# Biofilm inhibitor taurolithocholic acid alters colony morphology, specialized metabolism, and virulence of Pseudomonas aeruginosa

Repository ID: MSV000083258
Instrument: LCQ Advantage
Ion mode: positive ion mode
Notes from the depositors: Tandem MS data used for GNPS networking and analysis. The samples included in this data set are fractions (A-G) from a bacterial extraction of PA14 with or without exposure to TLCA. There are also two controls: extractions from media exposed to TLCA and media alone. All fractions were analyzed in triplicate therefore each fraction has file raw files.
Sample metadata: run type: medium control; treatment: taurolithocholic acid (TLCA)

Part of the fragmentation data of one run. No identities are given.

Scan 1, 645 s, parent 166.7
60.9 9
84.9 10
105.1 7
108.9 10
119.9 100
125.1 6
132.3 6
133.8 15
134.7 10
139.2 11
148.1 4
148.9 35
150.3 16
152.4 25

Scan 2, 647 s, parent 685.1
206.6 12
237.5 12
238.7 8
251.1 9
268.8 25
269.9 13
298.6 9
303.4 6
341.7 8
354.3 23
358.1 79
359.4 100
382.9 20
387.7 5
428.7 43
429.8 48
445.3 18
489.4 4
540.6 22
623.2 12
684.7 16

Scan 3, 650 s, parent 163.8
88.8 31
104.7 15
106.2 9
116.8 22
117.4 6
119.0 19
120.6 17
130.6 7
144.6 73
149.6 100

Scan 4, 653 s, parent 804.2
413.1 100
413.8 9
463.9 14
657.2 26
739.2 22
786.2 25

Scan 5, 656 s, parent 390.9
112.7 5
149.0 100
166.8 51
260.1 10
260.7 5
278.0 3
278.7 58

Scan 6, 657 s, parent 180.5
104.9 5
123.0 4
147.4 4
148.7 10
162.8 100
165.5 10
168.8 4

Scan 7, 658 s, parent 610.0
206.6 6
267.0 17
268.9 25
281.0 5
284.3 25
312.7 5
354.8 100
414.8 7
485.5 6
495.9 7
549.6 7
567.2 10
581.9 5

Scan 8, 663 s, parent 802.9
715.2 75
754.9 23
758.1 25
803.2 100

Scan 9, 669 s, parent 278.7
149.0 36
163.5 4
202.8 5
204.6 100
242.8 15
252.4 10
259.9 3
260.6 12
263.6 8

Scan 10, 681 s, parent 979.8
280.9 20
298.3 99
341.1 4
342.0 10
344.7 11
358.5 100
409.1 6
428.6 26
502.3 4
502.9 6

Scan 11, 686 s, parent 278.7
107.8 15
108.8 6
148.9 51
165.9 4
204.5 100
205.2 12
264.2 8

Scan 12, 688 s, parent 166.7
104.9 77
120.0 95
133.9 26
134.7 100
136.7 10
148.3 62
148.9 71
152.5 38
162.6 16

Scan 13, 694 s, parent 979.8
281.1 53
294.8 28
298.5 31
325.0 20
327.0 16
340.9 15
342.4 10
344.6 10
354.6 28
358.1 75
369.0 60
414.9 34
428.9 70
445.4 12
489.0 6
502.8 100
563.1 3
937.3 32
951.9 57
956.7 28
962.7 26

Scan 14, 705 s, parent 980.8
281.3 8
296.3 11
297.0 8
298.1 20
324.7 10
326.3 6
327.0 6
340.8 33
341.9 4
344.1 30
345.4 16
356.4 8
357.9 7
358.7 33
359.5 18
415.7 11
428.6 67
429.7 61
445.6 8
502.9 100
504.0 21
701.0 12
869.2 5
917.3 14
960.9 14
963.9 24

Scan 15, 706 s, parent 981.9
281.0 9
295.0 12
297.0 7
298.5 34
315.0 30
326.2 13
338.8 10
344.0 20
345.7 15
346.5 7
354.6 87
355.9 7
356.7 20
358.2 31
360.1 38
370.8 5
402.6 11
416.2 20
428.8 89
429.9 55
430.8 100
445.9 39
461.0 5
502.9 23
503.8 29
504.7 10
859.7 6

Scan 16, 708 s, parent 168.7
94.0 36
95.2 5
106.9 26
108.2 8
122.7 53
124.0 12
126.7 12
133.1 27
136.5 47
149.7 35
150.9 100
151.9 5
154.7 22
168.9 10

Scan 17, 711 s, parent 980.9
297.5 46
298.4 35
299.5 19
312.1 43
324.9 49
326.4 45
327.0 9
341.9 42
344.6 10
345.5 13
354.8 7
355.9 7
358.5 64
359.3 41
414.4 14
415.9 34
428.9 38
429.8 42
502.6 49
503.7 100
942.1 15
963.8 7
981.3 5

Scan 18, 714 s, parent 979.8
280.8 16
297.9 7
298.7 15
341.1 9
342.2 7
344.6 7
354.9 35
356.7 11
358.5 33
368.8 3
372.5 28
399.3 5
414.6 13
428.8 100
502.5 40
503.1 7
613.3 4
628.2 6
646.2 4
964.1 6

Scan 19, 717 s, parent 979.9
281.1 4
298.5 6
312.3 13
327.3 6
340.9 23
342.3 4
344.5 6
354.9 45
358.5 51
386.6 17
414.6 37
428.7 80
502.7 100
780.4 7
962.5 4
980.0 3

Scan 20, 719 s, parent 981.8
280.9 35
281.7 33
283.0 14
298.6 96
312.8 39
324.9 85
327.0 52
341.0 13
344.4 22
345.4 11
346.6 45
354.7 45
355.8 8
358.5 79
359.5 25
360.3 34
414.9 56
428.9 100
429.9 67
430.9 56
502.4 25
504.9 50
937.4 16

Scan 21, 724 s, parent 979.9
280.9 18
294.5 6
298.4 36
299.0 4
312.6 13
314.7 4
324.9 18
327.0 7
342.3 6
342.9 4
344.8 10
354.8 32
358.6 100
388.3 4
400.8 9
414.8 25
428.8 86
432.7 4
502.5 33
534.0 3
621.3 4
734.8 14
834.0 4

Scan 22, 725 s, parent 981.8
282.0 12
296.9 34
298.5 20
299.6 22
325.1 51
325.8 7
344.3 19
345.5 24
346.6 34
355.2 50
356.4 16
358.8 81
359.6 51
360.5 71
372.6 10
416.4 10
428.9 87
429.9 69
431.0 31
502.3 5
503.1 100
503.8 9
504.5 10

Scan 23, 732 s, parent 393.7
113.7 14
149.1 49
150.9 100
165.0 15
167.5 33
168.5 17
180.7 5
209.1 6
254.0 18
262.8 19
278.9 12
280.9 38
305.4 28
376.5 32
393.6 23

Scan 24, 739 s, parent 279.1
148.8 43
166.1 4
166.8 11
172.7 13
203.4 6
204.6 100
263.3 8
264.4 12
267.1 6

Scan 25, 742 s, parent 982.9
280.9 19
298.5 41
299.5 28
313.1 7
325.9 35
327.0 23
340.8 46
342.6 26
344.5 44
345.4 19
354.8 67
356.2 13
358.3 26
359.6 37
360.5 23
378.9 34
428.8 91
429.7 33
430.7 7
431.9 7
474.9 21
503.7 14
504.9 50
505.8 100
726.2 18

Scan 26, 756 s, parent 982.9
283.9 21
298.4 57
299.6 27
300.5 26
326.9 26
341.0 18
344.5 56
345.8 9
355.4 8
358.7 36
359.7 82
360.6 17
372.4 6
375.4 28
416.5 5
428.7 40
430.0 12
431.0 4
463.5 8
503.9 14
505.6 18
914.7 100
925.9 11

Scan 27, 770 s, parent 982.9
298.6 100
300.2 9
314.6 10
325.2 9
326.9 13
341.8 10
344.5 6
356.3 6
358.0 27
359.8 12
360.6 34
361.6 18
415.7 11
417.6 25
428.9 35
430.9 9
431.6 21
502.7 15
503.6 15
721.3 15
966.0 28

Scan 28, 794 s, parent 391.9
149.0 100
166.7 41
260.5 13
277.9 3
278.7 73

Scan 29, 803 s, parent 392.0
149.0 100
150.0 4
166.8 52
259.8 5
260.6 17
278.7 73

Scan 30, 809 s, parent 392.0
149.0 100
166.8 55
260.4 19
278.7 69
279.8 5

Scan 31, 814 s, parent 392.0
149.0 100
166.1 5
166.8 54
260.4 15
278.1 3
278.8 71
279.8 3

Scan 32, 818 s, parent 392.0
112.8 3
149.0 100
150.0 4
166.7 62
259.4 4
260.4 21
278.7 60
279.8 5

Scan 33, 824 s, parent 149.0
56.8 6
72.8 15
85.0 17
101.8 7
104.8 16
114.5 4
115.7 8
116.7 100
117.8 4
129.8 8
134.4 51
148.6 9

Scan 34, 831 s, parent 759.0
266.9 12
281.0 15
282.6 7
298.5 100
299.6 8
312.6 7
313.4 3
344.5 10
354.9 5
357.3 7
358.4 32
359.4 10
372.5 5
414.8 9
415.8 6
428.8 38
429.7 6
488.6 3
502.2 3
502.8 41
503.7 10

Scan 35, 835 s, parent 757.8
248.9 4
265.1 8
266.8 5
280.8 45
294.8 9
296.9 10
298.5 100
312.6 17
325.1 13
342.3 4
344.4 5
354.9 4
358.6 26
414.5 19
428.8 25
502.8 36
534.3 5
597.2 5
637.4 13

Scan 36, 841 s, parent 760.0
264.9 6
267.0 10
281.1 22
282.3 32
283.5 5
284.6 10
294.9 4
297.8 13
298.6 100
299.7 59
300.6 11
312.7 18
313.6 7
324.8 5
343.5 4
345.4 7
354.7 10
356.0 4
357.7 8
358.5 26
359.5 21
360.5 11
368.9 5
373.5 7
414.6 13
415.7 13
417.0 6
419.4 5
428.8 25
429.9 20
430.7 14
444.6 4
446.4 4
502.7 30
503.7 39
504.7 21

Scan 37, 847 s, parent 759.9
248.9 6
264.9 5
266.1 6
266.9 5
267.9 4
280.9 34
281.9 23
283.3 5
283.9 6
297.0 18
298.0 12
298.6 100
299.5 55
300.4 25
312.7 14
313.4 8
314.5 5
325.3 6
342.1 10
345.6 4
355.8 9
358.2 18
359.4 27
360.6 6
372.6 5
373.8 6
414.9 9
415.9 14
416.8 7
428.7 28
429.7 17
502.8 47
503.8 48
504.8 19
536.3 6
715.4 5

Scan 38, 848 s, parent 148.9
75.3 8
89.9 5
106.4 7
115.5 5
116.6 100
121.0 27
130.9 10
134.0 21
134.6 30
148.9 3

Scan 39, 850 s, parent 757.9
249.0 12
280.9 25
282.2 5
282.9 9
284.5 8
297.1 4
298.5 100
312.8 19
325.2 4
327.5 3
344.4 8
356.5 7
358.6 54
386.6 5
414.8 22
428.8 44
446.7 3
502.8 37
588.0 4

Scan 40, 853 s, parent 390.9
149.0 100
166.7 52
260.4 12
278.1 5
278.8 57
